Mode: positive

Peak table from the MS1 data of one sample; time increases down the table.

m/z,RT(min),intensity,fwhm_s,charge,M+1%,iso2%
364.795,18.07,1.6e1,4,-,-,-
376.808,18.07,8.1e0,5,-,-,-
113.020,18.07,7.1e0,3,-,-,-
141.857,18.07,4.1e0,4,-,-,-
263.876,18.08,3.9e1,13,-,-,-
262.872,18.08,1.9e1,6,-,-,-
102.097,18.08,1.2e1,5,-,-,-
109.029,18.08,1.1e1,3,-,-,-
552.651,18.08,9.1e0,4,-,-,-
208.419,18.08,6.1e0,3,-,-,-
297.896,18.09,1.0e1,3,-,-,-
102.950,18.09,6.1e0,2,-,-,-
234.956,18.10,1.0e1,3,-,-,-
411.765,18.10,5.3e0,6,-,-,-
145.933,18.10,2.3e1,7,-,-,-
451.787,18.10,1.6e1,3,-,-,-
146.982,18.10,1.3e1,4,-,-,-
420.800,18.10,1.3e1,4,-,-,-
158.006,18.10,1.0e1,6,-,-,-
127.458,18.10,7.1e0,5,-,-,-
509.727,18.11,3.0e1,11,-,-,-
230.893,18.11,1.8e1,5,-,-,-
173.023,18.11,5.9e0,3,-,-,-
509.737,18.12,2.9e1,4,-,-,-
193.928,18.12,2.2e1,5,-,-,-
410.785,18.12,1.2e1,6,-,-,-
206.439,18.12,7.1e0,5,-,-,-
335.794,18.13,5.1e0,3,-,-,-
140.962,18.14,1.8e1,5,-,-,-
112.524,18.14,4.1e0,8,-,-,-
263.875,18.15,3.8e1,13,-,-,-
112.021,18.15,2.3e1,3,-,-,-
414.758,18.15,1.5e1,5,-,-,-
101.511,18.15,5.1e0,4,-,-,-
172.000,18.16,2.2e1,6,-,-,-
409.793,18.16,1.1e1,4,-,-,-
103.959,18.16,7.1e0,5,-,-,-
149.965,18.16,1.9e1,4,-,-,-
127.970,18.16,5.1e0,5,-,-,-
276.905,18.17,3.3e1,10,-,-,-
183.992,18.17,1.5e1,9,-,-,-
361.801,18.17,1.1e1,7,-,-,-
180.993,18.17,9.3e0,4,-,-,-
671.619,18.17,7.1e0,4,-,-,-
149.959,18.18,2.1e1,10,-,-,-
100.935,18.18,6.5e0,7,-,-,-
206.931,18.18,5.1e0,5,-,-,-
115.972,18.19,3.2e1,7,-,-,-
303.900,18.19,2.0e1,5,-,-,-
111.524,18.19,8.1e0,6,-,-,-
145.965,18.20,2.8e1,4,-,-,-
100.513,18.20,1.8e1,10,-,-,-
218.877,18.20,1.3e1,9,-,-,-
156.022,18.20,1.2e1,5,-,-,-
363.802,18.21,3.7e1,6,-,-,-
156.975,18.21,2.2e1,6,-,-,-
336.880,18.21,9.3e0,4,-,-,-
107.955,18.21,6.9e0,5,-,-,-
277.919,18.21,1.2e1,5,-,-,-
261.871,18.21,6.1e0,3,-,-,-
264.873,18.22,9.1e0,5,-,-,-
185.991,18.23,3.7e1,12,-,-,-
259.899,18.23,3.1e1,4,-,-,-
112.963,18.23,2.2e1,7,-,-,-
101.965,18.23,8.1e0,4,-,-,-
241.894,18.25,2.5e1,9,-,-,-
234.946,18.25,8.1e0,3,-,-,-
143.963,18.26,3.7e1,4,-,-,-
247.875,18.26,9.8e0,3,-,-,-
364.806,18.26,7.1e0,6,-,-,-
142.835,18.26,5.1e0,4,-,-,-
409.804,18.27,1.4e1,5,-,-,-
100.934,18.27,7.1e0,3,-,-,-
145.933,18.27,2.5e1,6,-,-,-
146.947,18.27,1.0e1,4,-,-,-
103.962,18.27,6.1e0,12,-,-,-
101.970,18.32,7.5e0,5,-,-,-
361.807,18.32,6.1e0,6,-,-,-
110.526,18.32,3.0e0,4,-,-,-
408.794,18.34,2.9e1,12,-,-,-
145.939,18.35,2.9e1,5,-,-,-
293.863,18.35,1.0e1,5,-,-,-
100.510,18.36,1.1e1,5,-,-,-
184.987,18.37,1.5e1,5,-,-,-
119.950,18.37,3.0e0,6,-,-,-
193.925,18.37,2.3e1,11,-,-,-
108.967,18.37,1.0e1,4,-,-,-
107.072,18.37,6.1e0,3,-,-,-
135.954,18.39,1.8e1,5,-,-,-
100.939,18.39,1.0e1,10,-,-,-
114.968,18.40,2.7e1,5,-,-,-
140.966,18.40,1.9e1,4,-,-,-
107.960,18.41,8.0e0,4,-,-,-
129.961,18.43,6.1e0,5,-,-,-
146.949,18.43,1.3e1,3,-,-,-
235.882,18.43,1.0e1,4,-,-,-
185.987,18.44,2.1e1,6,-,-,-
100.513,18.44,1.1e1,6,-,-,-
131.938,18.45,7.1e0,5,-,-,-
202.033,18.45,6.1e0,5,-,-,-
103.957,18.45,4.1e0,3,-,-,-
112.019,18.46,6.1e0,8,-,-,-
174.037,18.46,6.1e0,2,-,-,-
146.990,18.47,3.8e0,3,-,-,-
101.971,18.48,8.1e0,3,-,-,-
318.796,18.48,7.1e0,4,-,-,-
135.951,18.49,3.3e1,5,-,-,-
128.030,18.49,4.1e0,4,-,-,-
141.820,18.49,4.1e0,3,-,-,-
153.949,18.49,4.1e0,4,-,-,-
143.966,18.50,3.9e1,5,-,-,-
186.968,18.50,2.9e1,6,-,-,-
235.871,18.52,9.5e0,3,-,-,-
185.993,18.54,2.1e1,8,-,-,-
146.943,18.54,1.2e1,4,-,-,-
107.069,18.55,4.1e0,5,-,-,-
114.974,18.56,1.8e1,6,-,-,-
107.954,18.56,1.0e1,7,-,-,-
156.976,18.57,7.1e0,5,-,-,-
101.976,18.57,7.1e0,5,-,-,-
141.003,18.57,6.1e0,6,-,-,-
201.013,18.58,2.0e1,6,-,-,-
235.876,18.58,1.0e1,4,-,-,-
111.977,18.59,1.3e1,3,-,-,-
241.891,18.59,1.2e1,4,-,-,-
101.968,18.59,6.1e0,6,-,-,-
149.027,18.59,4.1e0,5,-,-,-
186.964,18.60,2.3e1,4,-,-,-
149.959,18.60,9.1e0,14,-,-,-
102.098,18.63,1.4e1,7,-,-,-
156.967,18.63,4.9e0,5,-,-,-
176.981,18.63,4.1e0,3,-,-,-
170.913,18.64,4.1e0,6,-,-,-
125.973,18.65,4.1e0,9,-,-,-
114.968,18.65,1.9e1,3,-,-,-
100.937,18.65,1.6e1,12,-,-,-
140.967,18.67,1.0e1,9,-,-,-
276.909,18.67,9.1e0,4,-,-,-
145.936,18.68,3.6e1,4,-,-,-
154.972,18.68,1.1e1,4,-,-,-
155.011,18.69,3.6e1,5,-,-,-
102.095,18.69,1.6e1,7,-,-,-
143.966,18.70,3.8e1,9,-,-,-
117.940,18.70,3.0e1,21,-,-,-
100.942,18.70,1.6e1,4,-,-,-
137.965,18.70,7.1e0,4,-,-,-
145.968,18.70,2.2e1,3,-,-,-
160.996,18.70,2.1e1,8,-,-,-
159.975,18.70,1.7e1,3,-,-,-
128.953,18.71,3.2e1,4,-,-,-
246.877,18.71,2.6e1,3,-,-,-
241.893,18.72,1.7e1,7,-,-,-
318.803,18.73,4.1e0,3,-,-,-
137.981,18.74,6.1e0,8,-,-,-
185.988,18.75,1.7e1,6,-,-,-
111.969,18.75,7.6e0,4,-,-,-
174.050,18.75,6.1e0,3,-,-,-
163.947,18.76,1.2e1,9,-,-,-
246.874,18.76,1.9e1,3,-,-,-
146.943,18.76,1.6e1,6,-,-,-
363.802,18.76,7.1e0,6,-,-,-
107.956,18.78,1.4e1,4,-,-,-
143.967,18.79,3.3e1,3,-,-,-
220.043,18.79,5.3e0,6,-,-,-
111.029,18.79,5.1e0,4,-,-,-
139.971,18.80,3.6e1,16,-,-,-
101.975,18.80,5.8e0,5,-,-,-
195.914,18.80,4.1e0,4,-,-,-
119.953,18.80,3.0e0,4,-,-,-
187.970,18.81,5.1e0,6,-,-,-
131.974,18.81,4.1e0,4,-,-,-
155.006,18.82,2.9e1,4,-,-,-
100.941,18.83,1.4e1,6,-,-,-
201.012,18.83,1.2e1,4,-,-,-
259.887,18.83,5.1e0,5,-,-,-
186.968,18.84,1.8e1,5,-,-,-
107.955,18.84,1.4e1,3,-,-,-
291.866,18.84,6.1e0,2,-,-,-
184.985,18.85,1.1e1,5,-,-,-
111.973,18.85,8.1e0,5,-,-,-
412.791,18.85,5.1e0,4,-,-,-
149.964,18.86,6.1e0,3,-,-,-
532.846,18.86,4.1e0,3,-,-,-
117.940,18.87,3.4e1,38,-,-,-
159.973,18.87,1.8e1,5,-,-,-
145.970,18.87,1.5e1,3,-,-,-
102.955,18.87,5.1e0,3,-,-,-
185.985,18.87,1.1e1,4,-,-,-
106.994,18.87,6.1e0,7,-,-,-
141.000,18.88,8.1e0,2,-,-,-
112.964,18.88,5.8e0,3,-,-,-
174.037,18.88,5.2e0,11,-,-,-
281.066,18.88,4.1e0,5,-,-,-
146.937,18.89,1.5e1,5,-,-,-
143.967,18.90,3.3e1,5,-,-,-
144.965,18.90,1.0e1,4,-,-,-
151.954,18.90,4.1e0,4,-,-,-
100.936,18.91,2.0e1,5,-,-,-
241.898,18.91,1.5e1,3,-,-,-
142.965,18.92,2.4e1,5,-,-,-
258.896,18.92,2.1e1,8,-,-,-
156.967,18.92,4.1e0,4,-,-,-
116.949,18.93,6.3e0,4,-,-,-
128.958,18.96,2.9e1,14,-,-,-
160.998,18.98,1.8e1,7,-,-,-
158.000,18.98,4.1e0,4,-,-,-
155.009,18.99,2.9e1,10,-,-,-
135.950,19.00,4.3e1,21,-,-,-
143.965,19.00,3.6e1,8,-,-,-
142.968,19.01,3.0e1,7,-,-,-
145.935,19.01,2.7e1,6,-,-,-
297.078,19.01,5.1e0,4,-,-,-
185.993,19.02,2.0e1,6,-,-,-
174.035,19.03,6.1e0,5,-,-,-
159.978,19.03,1.4e1,7,-,-,-
156.019,19.03,5.1e0,3,-,-,-
128.037,19.03,5.1e0,5,-,-,-
107.956,19.04,1.5e1,9,-,-,-
111.971,19.04,5.1e0,4,-,-,-
186.961,19.05,1.9e1,7,-,-,-
145.968,19.06,1.4e1,3,-,-,-
107.071,19.06,6.1e0,4,-,-,-
161.988,19.06,4.1e0,4,-,-,-
102.095,19.07,1.7e1,9,-,-,-
163.946,19.07,1.5e1,7,-,-,-
414.743,19.08,4.2e0,6,-,-,-
115.979,19.09,6.1e0,4,-,-,-
119.948,19.09,3.0e0,7,-,-,-
145.938,19.09,3.5e1,3,-,-,-
146.942,19.09,1.4e1,9,-,-,-
246.870,19.09,1.1e1,5,-,-,-
130.969,19.11,2.4e1,7,-,-,-
144.966,19.11,9.1e0,9,-,-,-
116.960,19.11,7.1e0,4,-,-,-
163.949,19.13,1.6e1,7,-,-,-
100.940,19.13,1.5e1,6,-,-,-
195.927,19.14,1.1e1,4,-,-,-
139.967,19.14,1.8e1,14,-,-,-
106.996,19.14,5.1e0,6,-,-,-
111.034,19.15,5.1e0,6,-,-,-
246.882,19.17,9.1e0,4,-,-,-
281.052,19.17,7.1e0,5,-,-,-
137.970,19.17,5.1e0,4,-,-,-
186.967,19.18,1.6e1,4,-,-,-
303.895,19.18,5.1e0,3,-,-,-
291.861,19.20,5.1e0,4,-,-,-
182.968,19.21,1.3e1,5,-,-,-
115.975,19.21,4.1e0,5,-,-,-
159.978,19.25,1.6e1,5,-,-,-
163.945,19.25,1.8e1,11,-,-,-
135.953,19.26,3.3e1,9,-,-,-
128.961,19.26,2.6e1,7,1,15,-
105.963,19.26,4.1e0,5,-,-,-
158.966,19.27,3.4e1,4,-,-,-
140.967,19.30,6.1e0,5,-,-,-
100.942,19.31,1.4e1,4,-,-,-
141.008,19.31,4.1e0,3,-,-,-
241.898,19.31,1.0e1,7,-,-,-
149.951,19.32,5.1e0,4,-,-,-
100.938,19.34,1.3e1,13,-,-,-
111.978,19.34,4.1e0,3,-,-,-
145.935,19.36,3.2e1,7,-,-,-
220.051,19.36,9.1e0,6,-,-,-
185.990,19.37,1.3e1,7,-,-,-
111.035,19.37,5.1e0,3,-,-,-
107.076,19.38,7.1e0,6,-,-,-
142.972,19.39,2.9e1,7,-,-,-
107.959,19.40,1.2e1,3,-,-,-
163.949,19.41,1.2e1,6,-,-,-
102.095,19.42,1.8e1,14,-,-,-
107.072,19.42,4.7e0,3,-,-,-
101.970,19.47,3.0e0,5,-,-,-
